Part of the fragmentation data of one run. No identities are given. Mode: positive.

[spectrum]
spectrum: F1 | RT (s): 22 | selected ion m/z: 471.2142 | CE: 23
64.9223 [0.15]; 69.9328 [0.12]; 89.0905 [0.12]; 151.8872 [0.14]; 228.9657 [1.00]; 263.0209 [0.13]; 415.8989 [0.11]; 471.2132 [0.92]

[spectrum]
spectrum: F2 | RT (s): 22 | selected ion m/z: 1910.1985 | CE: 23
158.8055 [0.85]; 185.8970 [0.91]; 352.5027 [1.00]; 548.0078 [0.97]; 642.8173 [0.93]; 780.5245 [0.85]; 814.3314 [0.93]; 1052.8325 [1.00]

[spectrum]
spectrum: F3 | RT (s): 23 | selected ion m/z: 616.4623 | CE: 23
79.8762 [0.82]; 88.9781 [1.00]; 405.4954 [0.78]; 414.4873 [0.90]; 433.8155 [0.82]; 491.9317 [0.92]

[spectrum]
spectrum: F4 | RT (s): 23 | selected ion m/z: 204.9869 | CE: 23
55.5155 [0.11]; 74.1152 [0.12]; 90.3760 [0.11]; 119.5223 [0.12]; 128.7426 [0.13]; 146.2160 [0.11]; 156.6355 [0.13]; 204.9870 [1.00]

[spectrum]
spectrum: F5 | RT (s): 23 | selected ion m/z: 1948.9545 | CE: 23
167.5126 [0.77]; 172.0435 [0.96]; 221.2833 [0.85]; 236.6194 [0.87]; 246.2605 [0.94]; 337.2207 [0.82]; 607.3779 [1.00]; 1408.4910 [0.94];
1545.6846 [0.93]; 1809.8059 [0.93]

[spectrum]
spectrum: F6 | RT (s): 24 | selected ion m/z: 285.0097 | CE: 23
73.0332 [0.53]; 95.0117 [0.47]; 117.0752 [0.47]; 228.9619 [1.00]; 228.9753 [0.53]

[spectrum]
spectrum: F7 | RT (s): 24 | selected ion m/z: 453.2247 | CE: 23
73.0080 [0.28]; 137.8256 [0.29]; 228.9604 [0.52]; 228.9722 [0.43]; 259.9250 [0.27]; 263.9442 [0.36]; 294.9673 [0.30]; 316.8309 [0.34];
453.2245 [1.00]

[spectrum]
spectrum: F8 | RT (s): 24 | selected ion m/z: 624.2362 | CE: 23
97.6254 [1.00]; 100.1265 [0.83]; 128.0019 [0.84]; 493.9448 [0.81]

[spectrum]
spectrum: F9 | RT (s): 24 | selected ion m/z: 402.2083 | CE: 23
58.4370 [0.54]; 88.9782 [0.58]; 115.6136 [0.60]; 117.6722 [0.56]; 150.3069 [0.55]; 155.5977 [0.66]; 228.9660 [1.00]

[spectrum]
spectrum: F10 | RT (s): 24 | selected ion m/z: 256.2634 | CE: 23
154.9132 [0.01]; 256.2634 [1.00]

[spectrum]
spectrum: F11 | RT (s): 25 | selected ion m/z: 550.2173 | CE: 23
98.8602 [0.36]; 137.8520 [0.33]; 202.0890 [0.59]; 228.9689 [1.00]; 358.4258 [0.37]; 459.3617 [0.31]

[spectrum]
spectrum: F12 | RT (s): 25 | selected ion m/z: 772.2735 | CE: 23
93.8878 [0.80]; 142.8575 [0.76]; 203.1959 [0.87]; 204.8910 [0.82]; 207.9611 [0.98]; 256.2980 [0.90]; 668.6537 [1.00]

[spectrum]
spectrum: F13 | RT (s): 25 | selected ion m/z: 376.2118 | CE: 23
50.0045 [0.81]; 184.7818 [0.79]; 217.2224 [0.84]; 361.6828 [0.81]; 376.2115 [1.00]

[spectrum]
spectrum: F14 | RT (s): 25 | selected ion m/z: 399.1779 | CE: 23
61.0629 [0.02]; 70.9071 [0.02]; 228.9664 [0.03]; 278.3456 [0.02]; 303.7722 [0.02]; 324.8881 [0.02]; 399.1774 [1.00]

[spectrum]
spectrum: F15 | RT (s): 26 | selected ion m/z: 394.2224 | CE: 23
54.9729 [0.52]; 179.0991 [0.53]; 186.2278 [0.54]; 202.0658 [1.00]

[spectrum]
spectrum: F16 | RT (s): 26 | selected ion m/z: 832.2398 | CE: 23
107.9669 [0.09]; 202.0890 [0.16]; 221.0846 [0.21]; 225.0433 [0.10]; 228.9697 [0.16]; 281.0518 [0.12]; 299.0625 [0.26]; 355.0698 [1.00];
359.0279 [0.15]; 381.4418 [0.10]; 415.0370 [0.18]; 429.0874 [0.18]

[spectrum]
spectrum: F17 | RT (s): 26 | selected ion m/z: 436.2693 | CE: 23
114.0844 [0.28]; 228.9642 [1.00]; 246.2662 [0.25]; 275.2858 [0.25]; 330.2245 [0.28]; 399.7906 [0.27]

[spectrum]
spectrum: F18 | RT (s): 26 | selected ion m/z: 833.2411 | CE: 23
160.0870 [0.16]; 164.9214 [0.16]; 239.0952 [0.38]; 281.0517 [0.17]; 299.0630 [0.28]; 337.8321 [0.16]; 355.0703 [1.00]; 356.0705 [0.91];
429.0926 [0.17]; 447.1914 [0.19]; 686.2083 [0.18]; 787.1241 [0.17]

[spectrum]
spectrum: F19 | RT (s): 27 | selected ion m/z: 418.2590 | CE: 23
57.9209 [0.61]; 111.9682 [0.73]; 175.9074 [0.53]; 228.9662 [1.00]; 245.0226 [0.53]

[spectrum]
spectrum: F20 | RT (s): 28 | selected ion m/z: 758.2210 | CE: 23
80.9477 [0.05]; 101.8634 [0.05]; 107.9672 [0.06]; 149.0451 [0.19]; 151.0553 [0.06]; 167.0555 [0.11]; 170.9377 [0.05]; 221.0844 [0.12];
225.0435 [0.10]; 228.9666 [0.12]; 239.0951 [0.19]; 281.0510 [0.44]; 287.9917 [0.05]; 295.1038 [0.07]; 299.0615 [1.00]; 311.2176 [0.06];
323.1794 [0.05]; 323.2082 [0.06]; 341.0181 [0.12]; 355.0698 [0.55]; 359.0287 [0.38]; 415.0363 [0.44]; 429.0885 [0.85]; 503.1066 [0.64]

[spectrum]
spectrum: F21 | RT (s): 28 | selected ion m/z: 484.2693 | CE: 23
119.9628 [0.32]; 151.9364 [0.29]; 167.1460 [0.30]; 228.9701 [0.54]; 294.0925 [0.33]; 356.8545 [0.31]; 377.1489 [0.39]; 386.8346 [0.37];
484.2756 [1.00]

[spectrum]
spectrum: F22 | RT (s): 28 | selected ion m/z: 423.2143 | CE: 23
52.9667 [0.05]; 86.0211 [0.06]; 88.9782 [0.06]; 102.0537 [0.05]; 166.7937 [0.06]; 220.2469 [0.05]; 228.9612 [0.07]; 228.9723 [0.05];
256.1749 [0.05]; 401.2800 [0.06]; 423.2139 [1.00]

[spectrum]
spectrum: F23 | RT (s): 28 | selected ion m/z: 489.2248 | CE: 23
88.9783 [0.06]; 96.1120 [0.06]; 124.9264 [0.06]; 212.0492 [0.06]; 227.0395 [0.06]; 280.0414 [0.05]; 314.6633 [0.05]; 349.7963 [0.05];
458.3593 [0.06]; 489.2244 [1.00]

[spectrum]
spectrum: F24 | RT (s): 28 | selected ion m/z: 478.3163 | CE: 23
67.0273 [0.47]; 128.0060 [0.58]; 147.0538 [0.49]; 161.0582 [0.56]; 202.9998 [0.51]; 228.9591 [0.84]; 228.9713 [1.00]; 302.0065 [0.52]

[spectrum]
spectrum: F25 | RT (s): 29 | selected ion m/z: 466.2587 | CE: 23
88.9782 [1.00]; 155.8241 [0.98]; 301.2394 [0.91]; 323.0794 [0.91]

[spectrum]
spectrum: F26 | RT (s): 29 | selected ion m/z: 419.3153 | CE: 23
77.0175 [0.57]; 125.9488 [0.55]; 202.0658 [1.00]; 241.2405 [0.57]; 307.9314 [0.56]; 413.1562 [0.57]

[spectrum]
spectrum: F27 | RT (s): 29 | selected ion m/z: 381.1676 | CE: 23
68.8858 [0.05]; 74.6285 [0.05]; 78.0811 [0.06]; 119.6350 [0.05]; 264.3866 [0.05]; 381.1668 [1.00]

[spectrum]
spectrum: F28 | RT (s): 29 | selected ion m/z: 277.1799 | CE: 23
66.0321 [0.08]; 226.9724 [0.09]; 228.9648 [0.13]; 246.2075 [0.09]; 277.1793 [1.00]

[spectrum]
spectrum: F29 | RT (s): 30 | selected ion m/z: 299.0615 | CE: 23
66.6089 [0.80]; 77.8255 [0.85]; 88.8870 [0.80]; 90.6259 [0.89]; 92.8454 [0.89]; 93.5509 [0.86]; 109.7702 [0.95]; 118.3762 [0.91];
143.3125 [0.89]; 216.5754 [0.85]; 225.1268 [1.00]; 229.4108 [0.90]

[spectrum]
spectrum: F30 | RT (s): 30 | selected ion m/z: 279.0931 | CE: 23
159.8512 [0.05]; 202.0777 [0.37]; 212.1147 [0.05]; 212.1584 [0.06]; 216.0447 [0.05]; 228.9613 [0.07]; 230.8303 [0.06]; 246.9615 [0.05];
249.1707 [0.06]; 279.0933 [1.00]

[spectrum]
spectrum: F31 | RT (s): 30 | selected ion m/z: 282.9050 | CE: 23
70.9558 [0.15]; 202.0775 [1.00]; 228.9622 [0.18]

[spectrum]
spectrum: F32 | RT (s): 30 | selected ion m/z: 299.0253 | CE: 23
146.9770 [0.16]; 188.9888 [0.20]; 202.0778 [1.00]; 203.0802 [0.19]; 225.1278 [0.22]

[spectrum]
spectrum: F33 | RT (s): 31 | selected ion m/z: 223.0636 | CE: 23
104.0857 [0.24]; 202.0780 [0.98]; 215.8890 [0.20]; 223.0635 [1.00]

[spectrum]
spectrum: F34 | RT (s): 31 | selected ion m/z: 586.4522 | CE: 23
202.0781 [1.00]; 344.1360 [0.18]; 350.9005 [0.15]; 367.8941 [0.15]; 373.3738 [0.16]; 479.5808 [0.20]; 547.1934 [0.17]

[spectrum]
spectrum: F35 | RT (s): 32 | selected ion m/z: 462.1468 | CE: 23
152.0917 [0.16]; 202.0780 [1.00]; 344.1443 [0.17]; 362.7428 [0.18]; 408.0187 [0.17]

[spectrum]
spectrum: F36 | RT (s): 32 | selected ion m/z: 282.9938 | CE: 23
90.9258 [0.19]; 202.0781 [1.00]

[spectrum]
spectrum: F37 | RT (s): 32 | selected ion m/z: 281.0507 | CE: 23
58.9114 [0.16]; 77.0941 [0.16]; 84.1098 [0.16]; 85.0800 [0.14]; 91.0776 [0.17]; 165.8490 [0.17]; 201.9777 [0.16]; 202.0781 [0.92];
210.0819 [0.19]; 219.2562 [0.15]; 228.9608 [1.00]; 228.9764 [0.27]; 247.7226 [0.16]; 248.1888 [0.17]; 281.0514 [0.63]

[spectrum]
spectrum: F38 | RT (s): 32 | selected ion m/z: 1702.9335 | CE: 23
154.9326 [0.19]; 163.5419 [0.19]; 180.1116 [0.19]; 202.0787 [1.00]; 202.0893 [0.19]; 228.9590 [0.25]; 228.9715 [0.26]; 442.4734 [0.23];
572.8333 [0.25]; 785.2626 [0.20]; 1649.0992 [0.21]

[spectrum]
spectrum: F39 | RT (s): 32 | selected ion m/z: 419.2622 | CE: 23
72.9976 [0.29]; 92.0489 [0.29]; 168.7966 [0.31]; 175.2049 [0.31]; 202.0779 [1.00]; 316.1978 [0.31]; 324.9355 [0.31]

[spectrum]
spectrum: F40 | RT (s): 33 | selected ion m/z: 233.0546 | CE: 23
88.9782 [0.22]; 91.1165 [0.15]; 228.9610 [0.25]; 228.9729 [0.17]; 233.0545 [1.00]

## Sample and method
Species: Homo sapiens
Mass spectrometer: Thermo Orbitrap Exploris 240
Treatment: HCMV infection (TB40/E-GFP)
Material: cultured fibroblast cells
Strain: HFF-hTERT fibroblasts
Time: 72 hours post infection
Sample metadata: chromatography: Reversed phase; Phenomenex Kinetex C18 (100 x 2.1mm,2.6um); sample source: Primary human fibroblast cells (HFF)
Title: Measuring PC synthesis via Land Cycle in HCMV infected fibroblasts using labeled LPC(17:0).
